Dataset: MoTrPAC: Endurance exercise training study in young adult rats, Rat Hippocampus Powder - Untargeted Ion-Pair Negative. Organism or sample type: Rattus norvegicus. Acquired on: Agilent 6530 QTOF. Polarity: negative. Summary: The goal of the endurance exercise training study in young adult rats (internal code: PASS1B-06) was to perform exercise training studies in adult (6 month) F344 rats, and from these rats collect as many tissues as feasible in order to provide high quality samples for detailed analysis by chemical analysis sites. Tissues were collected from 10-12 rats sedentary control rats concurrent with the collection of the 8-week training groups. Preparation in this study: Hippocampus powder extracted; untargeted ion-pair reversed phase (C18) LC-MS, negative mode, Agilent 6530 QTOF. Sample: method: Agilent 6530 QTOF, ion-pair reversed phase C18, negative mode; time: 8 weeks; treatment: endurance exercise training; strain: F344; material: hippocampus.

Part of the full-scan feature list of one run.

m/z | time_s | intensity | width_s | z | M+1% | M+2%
922.289 | 963 | 1.0e3 | 13 | - | - | -
504.217 | 964 | 3.4e3 | 8 | 1 | 41 | -
752.332 | 964 | 2.4e3 | 10 | 1 | 39 | -
437.145 | 964 | 2.4e3 | 7 | - | - | -
811.676 | 964 | 2.1e3 | 7 | - | - | -
583.467 | 964 | 2.1e3 | 5 | 1 | 25 | -
586.221 | 964 | 1.7e3 | 8 | - | - | -
945.576 | 964 | 1.7e3 | 6 | 1 | 61 | -
700.436 | 964 | 1.6e3 | 7 | - | - | -
589.195 | 964 | 1.4e3 | 9 | - | - | -
583.248 | 964 | 1.4e3 | 5 | - | - | -
545.283 | 964 | 1.2e3 | 63 | - | - | -
1182.198 | 964 | 1.1e3 | 12 | - | - | -
510.166 | 964 | 1.0e3 | 5 | - | - | -
507.192 | 965 | 2.5e3 | 8 | - | - | -
697.463 | 965 | 1.4e3 | 6 | - | - | -
439.143 | 965 | 1.1e3 | 4 | - | - | -
1173.445 | 965 | 1.1e3 | 13 | - | - | -
575.379 | 966 | 1.4e3 | 13 | - | - | -
390.001 | 966 | 1.2e3 | 7 | - | - | -
558.328 | 966 | 1.0e3 | 24 | - | - | -
399.324 | 967 | 1.2e3 | 7 | - | - | -
608.394 | 968 | 4.5e3 | 8 | 1 | 47 | -
696.347 | 968 | 2.1e3 | 8 | 1 | 28 | -
866.302 | 969 | 1.9e3 | 9 | - | - | -
641.476 | 969 | 1.4e3 | 9 | - | - | -
1121.232 | 969 | 1.3e3 | 7 | - | - | -
951.280 | 969 | 1.2e3 | 10 | - | - | -
997.739 | 969 | 1.0e3 | 8 | - | - | -
644.449 | 970 | 1.2e3 | 8 | - | - | -
804.614 | 971 | 4.6e3 | 7 | 1 | 61 | -
536.183 | 971 | 1.6e3 | 8 | - | - | -
732.453 | 971 | 1.3e3 | 11 | 1 | 45 | -
854.628 | 971 | 1.1e3 | 6 | - | - | -
717.505 | 971 | 1.1e3 | 5 | - | - | -
667.490 | 972 | 3.9e3 | 5 | 1 | 49 | -
670.464 | 972 | 3.8e3 | 7 | 1 | 57 | -
530.233 | 972 | 2.9e3 | 9 | 1 | 34 | -
889.724 | 972 | 1.6e3 | 7 | 1 | 75 | -
612.237 | 972 | 1.4e3 | 6 | - | - | -
